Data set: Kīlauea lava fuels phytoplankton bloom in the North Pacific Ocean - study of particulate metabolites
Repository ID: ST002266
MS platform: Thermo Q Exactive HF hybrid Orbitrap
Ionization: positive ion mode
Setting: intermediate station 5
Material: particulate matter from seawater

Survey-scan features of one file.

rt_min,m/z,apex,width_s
3.58,504.8336,3.9e4,2
3.58,490.8174,3.9e4,15
3.58,418.5524,3.9e4,18
3.58,133.9269,3.8e4,11
3.59,111.5222,7.2e4,22
3.59,214.9001,3.6e4,11
3.60,120.0238,7.3e5,2
3.60,234.9926,9.0e4,5
3.60,135.0441,5.0e4,27
3.61,124.0413,2.5e5,27
3.61,262.9875,1.0e5,5
3.61,141.9836,8.0e4,3
3.61,157.0860,6.6e4,6
3.61,249.0615,5.7e4,5
3.61,175.0965,3.9e4,5
3.61,197.0785,3.7e4,3
3.61,243.0442,2.1e5,5
3.61,259.0165,6.7e4,6
3.61,254.0699,6.3e4,4
3.61,220.0281,6.0e4,4
3.62,226.0454,1.0e5,5
3.62,227.0666,7.7e4,5
3.62,105.0339,4.4e4,7
3.63,234.0342,6.8e4,5
3.63,276.0192,6.6e4,5
3.63,415.2539,1.5e5,4
3.63,437.2359,1.1e5,3
3.63,123.0448,4.9e4,3
3.63,284.0707,3.4e4,4
3.64,460.3118,8.4e4,4
3.65,120.0238,6.9e5,4
3.66,433.0294,1.0e5,54
3.67,172.9962,4.1e4,11
3.68,241.1045,3.5e4,3
3.68,112.5198,3.4e4,9
3.70,141.9835,8.6e4,5
3.71,120.0238,6.7e5,1
3.71,251.2118,4.1e4,3
3.71,195.0877,4.7e4,17
3.72,116.0022,4.0e5,300
3.73,446.2597,1.2e5,3
3.73,94.5459,1.3e5,5
3.74,239.0890,2.5e5,4
3.74,173.0808,1.5e5,4
3.74,155.0702,6.4e4,4
3.75,217.1070,7.0e5,4
3.75,234.1336,1.7e5,3
3.75,262.1649,1.5e5,3
3.76,120.0238,6.6e5,5
3.76,279.1702,5.2e4,3
3.77,141.9834,9.0e4,4
3.77,111.5379,3.6e4,4
3.77,180.5746,3.5e4,20
3.78,94.5460,1.4e5,6
3.79,99.0141,8.0e4,7
3.81,214.1152,4.5e4,50
3.83,120.0238,6.1e5,3
3.83,460.2389,5.8e4,3
3.84,111.9847,1.3e5,324
3.85,123.0457,3.6e4,11
3.85,157.0859,3.5e4,8
3.85,99.0141,7.1e4,4
3.86,321.1267,5.1e4,3
3.86,425.1572,3.4e4,2
3.88,120.0238,6.1e5,5
3.88,123.0456,4.0e4,9
3.88,151.0914,3.8e5,4
3.88,119.0857,4.1e4,11
3.89,141.9835,9.3e4,14
3.89,231.1227,4.9e4,3
3.89,150.0851,4.0e4,4
3.90,183.0781,5.5e4,4
3.90,173.1366,3.9e4,7
3.91,217.1910,8.4e4,9
3.91,111.5379,3.4e4,6
3.91,155.1066,7.2e4,13
3.91,148.0725,3.7e4,3
3.92,135.0805,9.0e4,4
3.92,171.1015,3.9e4,6
3.93,172.1331,3.5e5,9
3.93,107.0859,1.3e5,3
3.93,142.1227,8.0e5,3
3.93,233.1860,7.3e5,3
3.93,124.1122,4.4e5,3
3.93,210.1101,4.3e5,3
3.93,125.0962,2.2e5,4
3.93,153.0910,2.0e5,4
3.93,109.1015,1.8e5,9
3.93,152.1070,7.1e4,3
3.93,146.0600,6.1e4,4
3.93,154.5677,5.9e4,3
3.94,267.1016,5.5e4,3
3.94,152.0164,4.0e4,4
3.94,171.1015,3.6e4,7
3.96,222.6112,4.5e4,4
3.97,120.0238,5.7e5,7
3.97,124.0413,2.3e5,16
3.97,216.0961,1.2e5,26
3.97,227.1479,4.2e4,5
3.98,188.5634,1.7e5,47
3.98,94.5459,1.5e5,9
3.98,190.0581,3.5e4,7
3.98,474.1873,3.8e4,2
3.98,111.5379,3.6e4,3
3.98,255.0839,3.4e4,2
4.00,160.0304,1.1e5,183
4.00,111.5221,7.1e4,6
4.02,111.5378,3.6e4,6
4.03,169.0088,5.6e4,48
4.04,222.6094,5.2e4,7
4.04,156.9906,2.7e5,2
4.05,123.0455,4.3e4,2
4.06,99.0141,8.2e4,12
4.06,621.3242,3.6e4,3
4.07,120.0238,5.4e5,6
4.08,188.5634,1.9e5,2
4.08,111.5222,7.0e4,13
4.08,156.9906,3.2e5,2
4.09,174.1489,1.1e5,3
4.09,158.0029,6.3e5,377
4.09,156.1383,5.7e4,4
4.10,141.9835,8.2e4,6
4.12,94.5461,1.4e5,7
4.12,209.0768,4.1e4,14
4.13,111.0920,9.0e4,1
4.13,111.5378,3.5e4,5
4.14,156.9906,3.1e5,4
4.14,199.0935,6.2e4,3
4.14,184.0640,4.3e4,3
4.14,476.3068,8.8e5,3
4.14,188.5634,1.8e5,9
4.14,182.0670,1.5e5,3
4.14,481.2621,7.3e4,3
4.14,504.3381,6.8e4,3
4.15,459.2802,1.1e5,3
4.15,94.5461,1.4e5,3
4.16,141.9835,8.2e4,3
4.16,200.9912,7.7e4,251
4.17,120.0238,4.9e5,1
4.17,279.1703,6.3e4,3
4.18,176.9916,5.2e4,277
4.19,141.9835,7.4e4,2
4.19,120.0238,5.1e5,5
4.22,490.2862,1.2e5,3
4.22,111.5379,4.5e4,4
4.23,111.0206,7.4e5,37
4.24,99.0141,6.5e4,10
4.24,112.5197,3.4e4,7
4.24,349.2235,1.1e5,3
4.25,252.0802,2.2e5,3
4.25,94.5462,1.2e5,8
4.26,405.1351,2.5e5,2
4.26,382.1497,1.9e5,3
4.26,231.5669,7.8e4,3
4.26,382.1562,5.0e4,2
4.26,467.1057,5.0e4,3
4.26,260.0664,4.0e4,2
4.27,299.1676,1.5e5,4
4.27,153.0546,6.5e4,5
4.27,210.1064,3.9e4,3
4.28,111.5379,4.6e4,6
4.28,192.0957,3.5e4,3
4.29,141.9835,9.2e4,6
4.30,233.9666,6.3e4,227
4.30,124.0413,2.2e5,14
4.31,174.9945,1.4e5,401
4.31,216.0948,1.0e5,14
4.31,504.2654,7.4e4,2
4.31,276.1806,5.9e4,3
4.32,172.9963,4.9e4,65
4.33,188.5634,2.0e5,4
4.34,156.9906,3.7e5,15
4.34,121.9664,3.4e5,89
4.34,260.1857,4.3e4,7
4.34,504.8333,3.5e4,16
4.34,111.0205,9.1e5,6
4.34,311.1237,5.9e4,4
4.34,213.2834,3.4e4,8
4.35,141.9835,8.0e4,4
4.35,317.1782,5.5e4,4
4.35,111.5380,4.4e4,7
4.36,170.4693,9.7e4,35
4.37,222.6103,5.1e4,3
4.37,247.1379,5.7e4,3
4.37,191.9780,4.4e4,139
4.38,141.9835,7.3e4,1
4.39,94.5461,1.2e5,12
4.39,99.0141,7.2e4,16
4.41,260.0013,1.8e5,342
4.41,141.9835,8.6e4,2
4.41,123.0458,8.2e4,10
4.41,249.1535,3.7e4,2
4.41,222.6089,5.7e4,23
4.42,149.0233,2.7e5,12
4.42,123.9645,1.5e5,86
4.42,169.0087,5.9e4,45
4.43,190.9827,3.8e4,7
4.45,111.0209,6.6e5,2
4.46,111.5380,4.2e4,4
4.46,127.9669,3.8e4,156
